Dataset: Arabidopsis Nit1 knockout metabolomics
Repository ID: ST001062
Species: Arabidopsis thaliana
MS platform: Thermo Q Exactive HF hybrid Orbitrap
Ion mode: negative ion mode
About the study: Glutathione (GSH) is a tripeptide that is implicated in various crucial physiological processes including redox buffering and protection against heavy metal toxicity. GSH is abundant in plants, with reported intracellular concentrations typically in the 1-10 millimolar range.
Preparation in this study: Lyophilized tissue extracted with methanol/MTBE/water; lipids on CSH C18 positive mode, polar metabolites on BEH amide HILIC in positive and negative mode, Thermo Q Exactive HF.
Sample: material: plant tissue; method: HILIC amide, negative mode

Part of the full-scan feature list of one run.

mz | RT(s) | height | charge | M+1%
144.044 | 81 | 4.0e5 | - | -
258.077 | 81 | 3.4e5 | - | -
422.084 | 81 | 2.6e5 | - | -
138.055 | 82 | 2.1e6 | - | -
315.029 | 82 | 1.9e6 | - | -
72.992 | 82 | 1.5e6 | - | -
479.146 | 82 | 1.1e6 | 1 | 25
279.091 | 82 | 8.5e5 | - | -
159.065 | 82 | 5.5e5 | - | -
257.030 | 82 | 3.9e5 | - | -
125.023 | 82 | 2.4e5 | - | -
186.113 | 82 | 3.5e6 | - | -
99.007 | 82 | 3.2e6 | - | -
242.082 | 82 | 2.3e6 | 1 | 17
343.078 | 82 | 2.0e6 | - | -
207.012 | 82 | 1.9e6 | - | -
329.078 | 82 | 1.5e6 | - | -
154.998 | 82 | 9.1e5 | - | -
316.031 | 82 | 7.8e5 | - | -
509.156 | 82 | 7.1e5 | - | -
89.023 | 82 | 7.0e5 | - | -
220.061 | 82 | 6.4e5 | - | -
267.091 | 82 | 6.0e5 | - | -
203.019 | 82 | 5.9e5 | - | -
128.009 | 82 | 4.4e5 | - | -
96.959 | 82 | 3.4e5 | - | -
156.029 | 82 | 2.8e5 | - | -
269.103 | 82 | 2.8e5 | - | -
84.008 | 82 | 2.7e5 | - | -
360.093 | 82 | 2.3e5 | - | -
255.087 | 82 | 2.1e5 | - | -
131.034 | 82 | 2.1e5 | - | -
72.992 | 82 | 3.1e6 | - | -
505.111 | 82 | 2.7e6 | - | -
147.047 | 82 | 2.4e6 | - | -
129.018 | 82 | 2.2e6 | - | -
365.055 | 82 | 1.8e6 | 1 | 13
216.066 | 82 | 1.8e6 | - | -
245.030 | 82 | 1.8e6 | 1 | 10
392.074 | 82 | 1.7e6 | 1 | 19
286.072 | 82 | 1.6e6 | 1 | 25
186.055 | 82 | 1.6e6 | - | -
145.013 | 82 | 1.6e6 | - | -
111.008 | 82 | 1.5e6 | - | -
87.007 | 82 | 1.4e6 | - | -
325.079 | 82 | 1.4e6 | - | -
204.066 | 82 | 1.3e6 | - | -
142.998 | 82 | 1.3e6 | - | -
200.071 | 82 | 1.3e6 | - | -
231.014 | 82 | 1.2e6 | - | -
139.003 | 82 | 1.1e6 | - | -
174.016 | 82 | 1.1e6 | - | -
112.987 | 82 | 1.0e6 | - | -
113.995 | 82 | 9.7e5 | - | -
71.012 | 82 | 9.0e5 | - | -
389.125 | 82 | 8.9e5 | - | -
375.084 | 82 | 8.5e5 | - | -
260.093 | 82 | 8.0e5 | - | -
449.135 | 82 | 7.8e5 | - | -
142.065 | 82 | 7.6e5 | - | -
87.522 | 82 | 7.6e5 | - | -
127.003 | 82 | 6.9e5 | - | -
277.020 | 82 | 6.8e5 | - | -
188.071 | 82 | 6.1e5 | - | -
320.078 | 82 | 6.0e5 | - | -
246.025 | 82 | 5.3e5 | - | -
256.061 | 82 | 5.1e5 | - | -
202.050 | 82 | 4.9e5 | - | -
83.013 | 82 | 4.6e5 | - | -
87.523 | 82 | 4.3e5 | - | -
76.020 | 82 | 3.8e5 | - | -
419.135 | 82 | 3.8e5 | - | -
447.142 | 82 | 3.7e5 | - | -
185.008 | 82 | 3.2e5 | - | -
141.018 | 82 | 3.2e5 | - | -
74.990 | 82 | 2.7e5 | - | -
174.055 | 82 | 2.6e5 | - | -
305.070 | 82 | 2.6e5 | - | -
230.082 | 82 | 2.5e5 | - | -
76.022 | 82 | 2.1e5 | - | -
418.076 | 83 | 2.1e6 | 1 | 34
95.024 | 83 | 1.2e6 | - | -
146.060 | 83 | 1.0e6 | - | -
429.104 | 83 | 8.2e5 | - | -
349.057 | 83 | 6.9e5 | - | -
363.066 | 83 | 6.8e5 | - | -
172.097 | 83 | 6.1e5 | - | -
307.046 | 83 | 6.0e5 | - | -
383.098 | 83 | 5.8e5 | - | -
328.992 | 83 | 2.7e5 | - | -
281.139 | 83 | 2.2e5 | - | -
403.044 | 83 | 2.5e6 | - | -
451.029 | 83 | 1.9e6 | 1 | 18
397.089 | 83 | 1.7e6 | 1 | 21
405.041 | 83 | 7.8e5 | - | -
132.867 | 83 | 6.3e5 | - | -
308.026 | 83 | 3.9e5 | - | -
259.046 | 83 | 3.2e5 | - | -
205.035 | 83 | 2.8e6 | 1 | 7
481.060 | 83 | 5.5e5 | - | -
190.928 | 83 | 3.5e5 | - | -
747.518 | 83 | 3.4e5 | - | -
146.938 | 83 | 3.2e5 | - | -
87.019 | 83 | 2.6e5 | - | -
743.487 | 84 | 1.9e6 | 1 | 42
745.503 | 84 | 9.1e5 | 1 | 39
231.931 | 84 | 7.2e5 | - | -
65.686 | 84 | 5.9e5 | - | -
749.535 | 84 | 4.1e5 | 1 | 39
654.169 | 84 | 3.6e5 | 1 | 32
418.099 | 84 | 1.6e6 | 1 | 16
295.082 | 84 | 1.4e6 | 1 | 15
251.092 | 84 | 4.7e5 | - | -
439.065 | 84 | 4.1e5 | 1 | 21
401.109 | 85 | 1.0e6 | 1 | 18
355.104 | 85 | 6.4e5 | 1 | 17
129.018 | 85 | 1.6e6 | 1 | 6
391.080 | 85 | 8.7e5 | 1 | 18
383.073 | 85 | 6.2e5 | 1 | 15
101.023 | 85 | 5.4e5 | - | -
352.086 | 85 | 4.3e5 | 1 | 22
231.014 | 86 | 2.2e6 | 1 | 9
203.019 | 86 | 1.2e6 | 1 | 7
99.007 | 86 | 6.6e5 | - | -
132.867 | 86 | 4.8e5 | - | -
356.054 | 86 | 3.5e5 | 1 | 15
366.083 | 86 | 3.5e5 | - | -
91.002 | 86 | 1.7e6 | - | -
266.991 | 86 | 2.5e5 | - | -
142.998 | 87 | 2.4e6 | 1 | 5
173.008 | 87 | 2.1e6 | 1 | 7
98.023 | 87 | 8.2e5 | 1 | 5
112.987 | 87 | 4.2e5 | - | -
101.933 | 87 | 2.2e5 | - | -
239.031 | 87 | 2.3e6 | 1 | 11
277.123 | 87 | 6.5e5 | 1 | 12
99.008 | 87 | 6.0e5 | - | -
398.092 | 87 | 5.9e5 | 1 | 19
219.077 | 87 | 4.5e5 | 1 | 13
165.022 | 87 | 4.2e5 | 1 | 5
313.100 | 87 | 3.7e5 | 1 | 9
251.992 | 87 | 3.1e5 | - | -
340.118 | 87 | 3.0e5 | 1 | 15
205.061 | 88 | 3.6e6 | 1 | 11
302.027 | 88 | 5.3e5 | 1 | 11
236.005 | 88 | 3.7e5 | 1 | 7
434.069 | 88 | 2.8e5 | 1 | 16
322.993 | 88 | 2.5e5 | - | -
144.922 | 88 | 7.5e5 | - | -
116.927 | 88 | 6.7e5 | - | -
82.953 | 89 | 2.4e6 | - | -
115.920 | 89 | 6.2e5 | - | -
160.841 | 89 | 4.5e5 | - | -
226.996 | 89 | 2.3e5 | 1 | 5
61.987 | 89 | 2.7e6 | - | -
100.932 | 89 | 2.4e6 | - | -
256.989 | 89 | 5.0e5 | 1 | 7
162.838 | 89 | 4.0e5 | - | -
99.008 | 89 | 3.8e5 | - | -
255.822 | 89 | 2.9e5 | - | -
257.819 | 89 | 2.8e5 | - | -
208.985 | 90 | 6.6e5 | 1 | 7
157.050 | 90 | 5.2e5 | 1 | 8
134.894 | 90 | 3.3e5 | - | -
417.060 | 90 | 3.3e5 | 1 | 16
101.933 | 90 | 2.9e5 | - | -
155.034 | 90 | 1.1e6 | 1 | 9
137.023 | 90 | 9.2e5 | - | -
111.044 | 90 | 4.0e5 | - | -
138.055 | 90 | 3.7e5 | 1 | 9
117.055 | 91 | 9.8e5 | 1 | 5
178.036 | 91 | 1.9e6 | 1 | 5
205.036 | 92 | 1.3e6 | 1 | 9
165.018 | 92 | 1.0e6 | 1 | 9
144.044 | 92 | 1.1e6 | - | -
173.081 | 92 | 4.5e5 | 1 | 13
97.065 | 92 | 2.3e5 | - | -
173.020 | 93 | 6.1e5 | 1 | 7
191.001 | 93 | 2.0e6 | 1 | 7
84.950 | 93 | 1.7e6 | - | -
71.013 | 93 | 1.0e6 | - | -
137.023 | 94 | 2.5e6 | 1 | 8
99.044 | 94 | 3.1e5 | - | -
143.034 | 94 | 2.1e5 | - | -
145.050 | 94 | 3.3e6 | 1 | 6
83.024 | 95 | 4.5e5 | - | -
161.045 | 95 | 2.1e5 | - | -
61.987 | 95 | 2.6e6 | - | -
71.013 | 95 | 1.7e6 | 1 | 3
115.039 | 95 | 1.1e6 | 1 | 6
100.003 | 95 | 7.2e5 | - | -
235.997 | 95 | 5.6e5 | - | -
127.003 | 95 | 3.7e5 | - | -
305.070 | 95 | 3.4e5 | 1 | 12
100.003 | 97 | 2.4e6 | 1 | 3
425.103 | 97 | 2.2e6 | 1 | 20
197.807 | 97 | 9.9e5 | 1 | 3
463.059 | 97 | 8.5e5 | 1 | 18
195.810 | 97 | 8.3e5 | - | -
415.074 | 97 | 7.7e5 | 1 | 18
172.024 | 97 | 7.0e5 | 1 | 6
169.040 | 97 | 6.2e5 | 1 | 7
112.984 | 97 | 5.4e5 | - | -
185.017 | 97 | 3.6e5 | 1 | 8
345.058 | 97 | 3.5e5 | 1 | 12
442.093 | 97 | 3.0e5 | 1 | 19
235.021 | 97 | 2.5e5 | - | -
255.987 | 97 | 3.4e5 | 1 | 9
72.992 | 97 | 3.3e6 | 1 | 3
184.061 | 98 | 6.6e5 | 1 | 8
206.868 | 98 | 2.1e5 | - | -
283.982 | 98 | 1.3e6 | - | -
98.906 | 99 | 3.7e5 | - | -
136.862 | 99 | 1.5e6 | - | -
388.044 | 99 | 1.3e6 | 1 | 17
350.088 | 99 | 9.2e5 | 1 | 17
129.018 | 99 | 7.6e5 | - | -
232.764 | 99 | 7.3e5 | - | -
155.873 | 99 | 6.9e5 | - | -
340.059 | 99 | 6.4e5 | 1 | 18
244.061 | 99 | 6.4e5 | 1 | 13
234.761 | 99 | 4.5e5 | - | -
304.083 | 99 | 4.2e5 | 1 | 19
285.979 | 99 | 4.2e5 | - | -
180.923 | 99 | 4.0e5 | - | -
230.766 | 99 | 4.0e5 | - | -
190.894 | 99 | 3.8e5 | - | -
367.079 | 99 | 3.7e5 | - | -
157.871 | 99 | 3.6e5 | - | -
123.901 | 99 | 3.6e5 | - | -
204.871 | 99 | 3.1e5 | - | -
182.921 | 99 | 2.4e5 | - | -
138.859 | 99 | 2.3e5 | - | -
186.113 | 100 | 4.8e5 | - | -
108.934 | 100 | 3.6e5 | - | -
223.798 | 100 | 3.6e5 | - | -
285.019 | 100 | 3.1e5 | - | -
221.800 | 100 | 2.4e5 | - | -
93.045 | 100 | 4.8e5 | 1 | 8
103.039 | 101 | 2.2e6 | 1 | 5
71.013 | 101 | 1.2e6 | - | -
73.028 | 101 | 2.6e5 | - | -
368.081 | 101 | 1.3e6 | 1 | 18
159.065 | 101 | 8.9e5 | 1 | 8
188.897 | 101 | 5.7e5 | - | -
127.003 | 101 | 4.5e5 | - | -
451.029 | 101 | 3.6e5 | - | -
256.971 | 101 | 3.5e5 | 1 | 11
190.050 | 101 | 3.4e5 | - | -
316.031 | 101 | 2.9e5 | 1 | 12
171.011 | 101 | 2.9e5 | 1 | 10
404.057 | 101 | 2.3e5 | 1 | 20
100.932 | 102 | 1.6e6 | - | -
399.076 | 102 | 2.5e5 | 1 | 23
99.008 | 102 | 4.1e5 | 1 | 7
91.002 | 103 | 1.7e6 | - | -
404.039 | 103 | 1.6e6 | 1 | 17
71.013 | 103 | 1.1e6 | - | -
93.045 | 103 | 6.4e5 | - | -
127.003 | 103 | 4.4e5 | - | -
223.028 | 103 | 3.6e5 | - | -
380.099 | 103 | 3.4e5 | 1 | 22
207.051 | 103 | 2.2e5 | - | -
320.078 | 104 | 3.0e6 | 1 | 15
196.025 | 104 | 5.4e5 | 1 | 11
260.056 | 104 | 1.6e6 | 1 | 15
356.054 | 104 | 7.5e5 | 1 | 15
383.073 | 104 | 6.1e5 | 1 | 16
202.050 | 104 | 3.9e5 | 1 | 13
276.088 | 104 | 3.5e5 | 1 | 16
115.920 | 105 | 4.4e5 | - | -
103.039 | 106 | 8.8e5 | - | -
179.034 | 106 | 3.4e5 | 1 | 12
323.135 | 107 | 6.5e5 | 1 | 13
257.819 | 107 | 2.2e5 | - | -
61.987 | 108 | 3.4e6 | - | -
82.953 | 108 | 7.3e5 | - | -
112.984 | 108 | 5.2e5 | - | -
191.001 | 108 | 3.7e5 | - | -
110.957 | 108 | 3.6e5 | - | -
231.014 | 108 | 3.3e5 | 1 | 11
389.125 | 108 | 2.1e5 | - | -
128.034 | 109 | 2.2e6 | - | -
340.089 | 109 | 2.1e6 | 1 | 12
100.932 | 109 | 1.8e6 | - | -
223.036 | 109 | 1.3e6 | 1 | 9
193.017 | 109 | 9.6e5 | 1 | 6
208.985 | 109 | 7.7e5 | 1 | 7
99.008 | 109 | 5.8e5 | - | -
127.003 | 109 | 4.9e5 | 1 | 7
142.998 | 109 | 4.9e5 | 1 | 6
116.927 | 109 | 4.7e5 | - | -
168.990 | 109 | 4.2e5 | - | -
90.985 | 109 | 3.9e5 | - | -
305.070 | 109 | 3.5e5 | - | -
171.065 | 109 | 2.8e5 | - | -
551.178 | 109 | 2.4e5 | 1 | 32
101.933 | 109 | 2.2e5 | - | -
61.987 | 109 | 3.2e6 | - | -
175.024 | 109 | 1.3e6 | - | -
61.987 | 111 | 3.6e6 | - | -
127.003 | 111 | 4.4e5 | - | -
403.044 | 111 | 3.6e5 | 1 | 20
226.996 | 111 | 2.2e5 | - | -
413.073 | 111 | 2.2e5 | 1 | 15
255.822 | 111 | 2.1e5 | - | -
99.008 | 112 | 5.6e5 | - | -
145.050 | 112 | 3.2e5 | - | -
591.173 | 112 | 3.0e5 | 1 | 29
112.985 | 112 | 4.9e5 | - | -
91.002 | 113 | 1.6e6 | - | -
162.838 | 113 | 4.1e5 | - | -
160.841 | 113 | 4.1e5 | - | -
166.050 | 113 | 6.6e5 | 1 | 8
110.957 | 113 | 3.4e5 | - | -
110.975 | 114 | 1.4e6 | - | -
376.066 | 114 | 5.2e5 | 1 | 12
114.985 | 114 | 4.6e5 | - | -
128.958 | 114 | 3.0e5 | - | -
163.039 | 114 | 2.7e5 | 1 | 12
345.046 | 114 | 2.7e5 | - | -
190.050 | 114 | 2.5e5 | - | -
361.056 | 114 | 2.0e6 | 1 | 13
183.006 | 114 | 6.6e5 | 1 | 5
309.119 | 114 | 3.9e5 | 1 | 15
74.990 | 114 | 3.0e5 | - | -
325.079 | 115 | 2.2e6 | 1 | 13
129.018 | 115 | 2.2e6 | 1 | 5
147.029 | 115 | 1.1e6 | 1 | 6
195.033 | 115 | 8.3e5 | 1 | 8
147.047 | 115 | 7.3e5 | 1 | 7
112.984 | 115 | 4.8e5 | - | -
187.860 | 115 | 6.5e5 | - | -
189.857 | 115 | 3.9e5 | - | -
385.114 | 115 | 2.2e5 | 1 | 16
146.965 | 116 | 2.2e6 | - | -
132.867 | 116 | 1.1e6 | - | -
403.085 | 116 | 1.0e6 | 1 | 14
134.864 | 116 | 7.5e5 | - | -
214.880 | 117 | 1.6e6 | 1 | 3
168.886 | 117 | 2.3e5 | - | -
193.035 | 117 | 3.4e6 | - | -
301.120 | 117 | 7.4e5 | 1 | 20
256.013 | 117 | 3.5e5 | - | -
365.118 | 117 | 2.3e5 | - | -
364.115 | 118 | 1.2e6 | - | -
221.874 | 118 | 2.4e5 | - | -
194.038 | 118 | 2.4e5 | - | -
324.057 | 119 | 4.0e5 | 1 | 15
134.894 | 119 | 4.0e5 | - | -
852.259 | 119 | 2.3e5 | 1 | 45
210.025 | 119 | 2.6e6 | 1 | 5
236.005 | 119 | 1.4e6 | - | -
430.063 | 119 | 7.9e5 | - | -
444.078 | 119 | 6.6e5 | 1 | 23
367.078 | 119 | 5.9e5 | 1 | 23
383.074 | 119 | 5.3e5 | 1 | 24
371.059 | 119 | 5.0e5 | 1 | 8
248.922 | 119 | 4.6e5 | - | -
294.047 | 119 | 3.7e5 | - | -
402.071 | 119 | 3.3e5 | - | -
448.183 | 119 | 2.4e5 | - | -
461.088 | 119 | 2.2e5 | 1 | 35
385.075 | 121 | 7.9e5 | 1 | 17
463.146 | 122 | 8.9e5 | 1 | 20
101.023 | 122 | 7.6e5 | - | -
165.040 | 122 | 6.5e5 | - | -
61.726 | 122 | 2.1e5 | - | -
360.094 | 122 | 4.9e5 | - | -
431.078 | 122 | 2.9e5 | 1 | 44
61.985 | 123 | 2.8e6 | - | -
442.093 | 123 | 1.7e6 | 1 | 19
145.050 | 123 | 5.9e5 | - | -
91.002 | 123 | 1.4e6 | - | -
61.997 | 124 | 2.2e6 | - | -
362.073 | 124 | 8.4e5 | - | -
464.178 | 124 | 2.1e5 | - | -
432.188 | 124 | 2.3e6 | 1 | 24
369.094 | 124 | 4.0e5 | - | -
163.881 | 124 | 2.5e5 | - | -
151.006 | 125 | 3.3e5 | - | -
412.183 | 125 | 2.3e5 | - | -
61.400 | 126 | 3.5e5 | - | -
374.059 | 126 | 6.8e5 | - | -
502.157 | 126 | 3.9e5 | - | -
259.046 | 126 | 3.0e5 | - | -
173.925 | 127 | 2.1e5 | - | -
62.398 | 127 | 4.5e5 | - | -
61.580 | 127 | 4.3e5 | - | -
430.172 | 128 | 1.1e6 | 1 | 11
408.151 | 128 | 9.2e5 | - | -
415.100 | 128 | 8.4e5 | - | -
250.892 | 128 | 7.5e5 | - | -
61.396 | 128 | 6.2e5 | - | -
322.042 | 128 | 1.2e6 | - | -
239.092 | 128 | 5.3e5 | - | -
350.037 | 128 | 2.8e5 | - | -
147.029 | 128 | 2.2e6 | - | -
62.587 | 128 | 6.7e5 | - | -
165.018 | 129 | 6.7e5 | - | -
